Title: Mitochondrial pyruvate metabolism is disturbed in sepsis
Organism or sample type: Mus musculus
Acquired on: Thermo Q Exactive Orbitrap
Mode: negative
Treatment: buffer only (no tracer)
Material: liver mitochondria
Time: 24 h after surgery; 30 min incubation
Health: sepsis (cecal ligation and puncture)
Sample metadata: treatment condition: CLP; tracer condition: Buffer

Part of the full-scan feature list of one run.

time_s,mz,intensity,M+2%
137,683.126,5.4e5,-
139,208.060,2.4e6,-
144,208.059,2.5e6,-
144,235.978,1.3e6,-
144,211.064,1.1e6,-
144,244.129,5.3e5,-
146,130.087,8.8e6,-
146,161.046,8.6e6,-
146,236.971,7.1e6,-
146,221.957,1.6e6,-
146,158.939,1.4e6,-
146,238.968,1.2e6,-
146,147.030,4.9e5,-
148,546.289,5.8e5,-
148,237.974,5.6e5,-
152,472.203,8.0e5,-
158,161.046,7.8e6,-
159,208.070,1.4e6,-
159,211.064,9.4e5,-
159,147.030,4.7e5,-
163,208.060,1.9e6,-
170,180.067,3.0e6,-
171,210.999,7.2e5,-
171,306.048,8.0e5,-
173,161.046,7.0e6,-
174,208.060,1.6e6,-
174,453.137,1.2e6,-
175,307.046,1.6e6,-
177,452.133,6.8e6,-
178,243.061,2.4e6,-
179,187.109,7.6e5,-
183,360.096,4.7e5,-
187,236.971,6.9e6,-
187,208.060,1.4e6,-
188,130.087,1.2e7,-
188,151.026,2.4e6,-
192,174.934,4.9e5,-
192,221.957,1.6e6,-
192,174.955,4.9e5,-
194,161.046,7.3e6,-
199,208.060,1.2e6,-
201,161.046,7.2e6,-
202,208.070,1.1e6,-
207,271.939,1.2e6,-
210,208.060,1.3e6,-
214,161.046,7.5e6,-
214,177.968,1.3e6,-
214,208.070,1.1e6,-
220,141.017,8.8e6,-
220,161.046,6.8e6,-
220,117.929,7.7e5,-
222,316.977,7.7e5,-
223,220.960,7.0e5,-
223,141.017,9.2e6,-
223,155.002,2.9e6,-
224,127.001,9.3e5,-
228,116.929,6.7e6,-
228,236.971,6.2e6,-
229,156.013,2.2e6,-
230,141.017,8.8e6,-
231,208.060,1.4e6,-
236,317.975,1.2e6,-
241,96.970,8.7e5,-
243,79.957,4.5e6,-
243,79.956,7.0e5,-
244,234.975,1.3e7,-
244,161.046,7.3e6,-
245,211.064,1.3e6,-
248,208.059,3.3e6,-
251,236.971,4.8e6,-
251,156.103,2.8e6,-
251,114.056,2.2e6,-
253,211.063,1.6e6,-
257,79.957,6.6e6,-
260,79.957,7.2e6,-
261,267.073,1.3e6,-
263,87.045,2.6e6,-
264,131.035,1.8e6,-
264,89.024,1.4e6,-
265,211.063,1.9e6,-
265,208.059,4.7e6,-
265,208.033,6.0e5,-
267,207.986,4.7e5,-
268,156.103,2.4e6,-
268,476.145,5.9e5,-
268,208.142,4.7e5,-
269,155.002,2.0e6,-
270,79.957,7.9e6,-
270,211.063,2.3e6,-
270,115.921,1.1e6,-
272,75.009,1.5e6,-
273,307.989,1.3e7,-
273,79.957,7.8e6,-
273,208.060,5.8e6,-
273,156.103,2.9e6,-
275,113.024,2.0e6,-
276,234.975,9.9e6,-
276,131.035,1.7e6,-
276,291.070,5.1e5,-
277,235.973,9.9e6,-
277,211.063,2.3e6,-
277,114.056,1.9e6,-
277,93.972,4.8e5,-
278,234.975,8.5e6,-
278,113.024,2.1e6,-
279,79.957,1.2e7,-
279,156.103,2.7e6,-
281,166.087,1.8e6,-
281,89.024,1.5e6,-
281,134.895,8.5e5,-
281,119.035,2.3e6,-
281,113.024,2.1e6,-
281,131.035,1.8e6,-
281,115.040,1.7e6,-
281,75.009,1.6e6,-
282,235.973,8.2e6,-
283,156.012,2.4e6,-
284,87.045,3.0e6,-
284,156.103,2.9e6,-
284,114.056,2.2e6,-
284,134.895,9.2e5,-
284,534.075,8.8e5,-
284,417.121,5.8e5,-
284,79.957,1.3e7,-
284,101.024,2.8e6,-
284,113.024,2.1e6,-
284,122.025,1.5e6,-
284,121.029,1.4e6,-
284,103.040,1.3e6,-
285,417.152,5.2e5,-
285,209.062,3.4e6,-
285,682.128,8.8e5,-
285,93.972,6.7e5,-
285,684.125,5.2e5,-
286,212.064,4.9e5,-
287,116.929,2.5e6,-
287,113.024,2.1e6,-
287,207.657,4.8e5,-
287,208.473,4.6e5,-
288,114.056,2.0e6,-
288,155.002,1.4e6,-
288,81.953,4.7e5,-
288,131.035,1.9e6,-
288,440.122,9.2e5,-
289,99.009,9.0e5,-
289,417.121,8.0e5,-
289,211.063,3.7e6,-
290,323.983,6.1e5,-
291,93.972,7.6e5,-
292,164.072,8.7e5,-
293,115.040,1.6e6,-
293,161.046,6.7e6,-
293,89.024,1.7e6,-
293,75.009,1.7e6,-
293,134.895,1.0e6,-
294,101.024,3.0e6,-
294,114.056,2.4e6,-
294,116.929,2.3e6,-
294,119.035,2.1e6,62
294,122.025,1.4e6,-
294,143.035,1.2e6,-
294,308.992,1.1e6,-
294,548.284,6.8e5,-
294,81.953,5.1e5,-
294,87.045,2.8e6,-
294,94.030,1.5e6,-
294,140.108,1.3e6,-
295,208.070,8.2e6,-
295,546.289,7.2e6,-
295,441.114,5.9e5,-
296,208.032,1.1e6,-
296,94.030,1.4e6,-
296,683.126,1.4e6,-
296,208.473,5.8e5,-
297,417.121,8.3e5,-
297,209.065,5.8e6,-
297,208.075,1.5e6,-
297,208.074,1.5e6,-
297,616.331,7.8e5,-
297,208.040,5.3e5,-
298,547.292,1.8e6,-
298,115.040,1.5e6,-
298,208.087,4.6e5,-
299,119.035,1.8e6,-
299,206.049,8.5e5,-
299,81.953,5.2e5,-
300,211.063,4.1e6,-
300,114.056,2.2e6,-
300,140.108,1.5e6,-
300,222.044,8.8e5,-
300,116.929,2.3e6,-
300,121.029,1.3e6,-
300,305.994,1.0e6,-
301,420.135,1.4e6,-
301,93.972,7.8e5,-
302,156.103,3.0e6,-
302,99.009,1.0e6,-
302,309.984,6.9e5,-
302,94.030,1.2e6,-
303,141.017,4.5e6,-
303,119.035,2.5e6,-
303,131.035,1.8e6,-
303,115.040,1.8e6,-
303,103.040,1.5e6,-
303,89.024,1.5e6,-
303,179.056,1.3e6,-
303,147.030,4.4e5,-
304,113.024,2.3e6,-
304,101.024,2.5e6,-
304,208.096,1.1e6,-
304,207.657,4.8e5,-
304,208.473,4.4e5,-
305,156.103,3.1e6,-
305,116.929,2.3e6,-
305,208.053,9.8e5,-
305,207.985,8.1e5,-
305,208.078,6.7e5,-
305,208.093,4.8e5,-
306,93.972,7.6e5,-
306,417.124,7.7e5,-
307,211.063,3.6e6,-
307,156.103,2.8e6,-
307,116.928,2.7e6,-
307,114.056,2.2e6,-
307,134.895,1.1e6,-
307,221.958,5.3e5,-
309,141.017,4.5e6,-
309,113.024,2.2e6,-
309,166.087,1.6e6,-
309,121.029,1.4e6,-
310,79.956,5.3e5,-
310,207.985,7.9e5,-
311,211.072,7.2e5,-
312,156.103,3.2e6,-
312,94.030,1.4e6,-
312,93.972,6.8e5,-
312,208.473,4.5e5,-
312,211.063,3.6e6,-
313,101.024,2.8e6,-
313,113.024,2.2e6,-
313,306.040,2.0e6,-
313,122.025,1.6e6,-
313,114.056,2.3e6,-
314,87.045,2.9e6,-
314,119.035,2.2e6,-
314,115.040,1.5e6,-
315,101.024,2.9e6,-
315,89.024,1.4e6,-
315,122.025,1.2e6,-
315,134.895,1.1e6,-
316,208.081,5.1e5,-
317,119.035,2.0e6,-
318,155.002,1.6e6,-
318,221.958,5.4e5,-
318,439.118,5.9e6,-
318,384.025,3.4e6,-
318,386.021,1.5e6,-
318,208.053,8.8e5,-
318,533.078,8.6e5,-
319,87.045,2.9e6,-
320,366.052,4.5e5,-
320,234.975,7.5e6,-
320,141.017,5.2e6,-
320,156.103,3.5e6,-
320,116.929,3.0e6,-
320,113.024,2.4e6,-
320,93.972,7.1e5,-
320,417.124,5.8e5,-
321,161.046,6.0e6,-
321,119.035,2.3e6,-
321,75.009,1.8e6,-
321,122.025,1.4e6,-
321,121.029,1.3e6,-
322,141.019,7.1e5,-
324,93.972,6.0e5,-
325,208.060,9.4e6,-
325,122.025,1.3e6,-
326,87.045,3.0e6,-
326,155.002,1.7e6,-
326,164.072,1.5e6,-
326,207.985,7.1e5,-
328,79.957,9.6e6,-
328,618.346,7.2e5,-
328,562.284,6.0e5,-
328,270.064,4.5e5,-
329,234.975,7.9e6,-
329,121.029,1.3e6,-
330,209.074,4.6e5,-
331,114.056,2.5e6,-
331,208.034,6.4e5,-
331,207.987,4.9e5,-
332,208.098,4.7e5,-
333,578.279,2.4e6,-
333,99.009,9.4e5,-
333,357.999,8.9e5,-
333,291.070,6.1e5,-
333,208.143,4.9e5,-
335,503.227,5.3e5,-
336,208.060,4.8e6,-
337,290.067,5.7e6,-
337,614.315,4.5e5,-
339,141.017,1.0e7,-
339,113.024,2.4e6,-
339,475.161,4.5e5,-
340,234.975,1.1e7,-
340,235.973,8.9e6,-
340,99.009,8.0e5,-
340,258.145,4.7e5,-
340,276.051,1.1e6,-
340,304.051,7.2e5,-
341,116.929,8.8e6,-
343,116.929,1.2e7,-
343,161.046,6.6e6,-
344,235.973,9.6e6,-
346,141.017,1.3e7,-
347,113.024,2.2e6,-
348,115.921,3.0e6,-
348,235.973,9.3e6,-
351,164.072,6.0e6,-
352,116.929,1.3e7,-
355,113.024,2.3e6,-
357,161.046,6.5e6,-
357,101.024,3.2e6,-
359,164.072,7.5e6,-
359,115.921,3.1e6,-
359,113.024,2.3e6,-
359,156.013,2.2e6,-
359,194.906,5.9e5,-
361,246.074,5.4e5,-
361,155.002,4.8e6,-
362,116.929,1.3e7,-
363,249.091,4.8e5,-
364,141.017,1.3e7,-
368,161.046,6.2e6,-
368,113.024,2.3e6,-
370,187.109,3.4e6,-
370,281.113,1.5e6,-
370,219.080,8.1e5,-
371,201.124,1.3e7,-
371,231.134,8.2e6,-
371,156.103,5.5e6,-
371,114.056,2.9e6,-
371,251.103,4.9e5,-
371,283.126,5.1e5,-
373,258.145,1.2e6,-
373,155.002,4.8e6,-
373,217.119,3.5e6,-
374,115.921,2.9e6,-
377,208.065,1.2e7,-
378,158.119,7.6e6,-
378,240.121,4.5e5,-
378,335.077,5.1e5,-
381,315.166,5.7e5,-
383,213.124,5.6e5,-
384,116.929,1.3e7,-
386,174.955,9.8e5,-
387,221.958,2.6e6,-
387,257.924,5.1e5,-
388,220.960,1.6e6,-
388,202.987,7.6e5,-
388,222.955,5.8e5,-
391,302.962,8.8e5,-
391,160.062,8.2e5,-
391,411.934,4.4e5,-
393,231.134,1.9e6,-
393,244.130,1.5e6,-
396,161.046,6.3e6,-
397,177.968,2.0e6,-
397,203.067,9.2e5,-
397,353.942,6.6e5,-
397,113.024,2.4e6,-
398,217.083,1.8e6,-
399,215.140,3.8e6,-
400,274.029,5.3e5,-
400,179.073,4.9e5,-
401,157.091,1.2e7,-
401,156.085,1.6e6,-
401,112.098,7.9e5,-
403,102.056,3.0e6,-
403,315.080,5.9e5,-
403,128.035,4.9e6,-
403,262.984,2.3e6,-
403,168.028,2.2e6,-
403,261.986,1.5e6,38
403,228.049,1.3e6,-
404,259.129,4.8e5,-
404,219.062,5.4e5,-
408,383.113,5.2e5,-
410,371.192,1.4e6,-
412,203.067,8.3e5,-
413,274.104,5.0e5,-
414,132.030,9.6e6,-
414,214.033,5.3e5,-
415,247.970,4.7e5,-
417,113.024,2.2e6,-
417,189.052,4.5e5,-
418,171.041,1.1e6,-
423,115.921,4.7e6,-
423,241.011,1.1e6,-
423,154.012,1.0e6,-
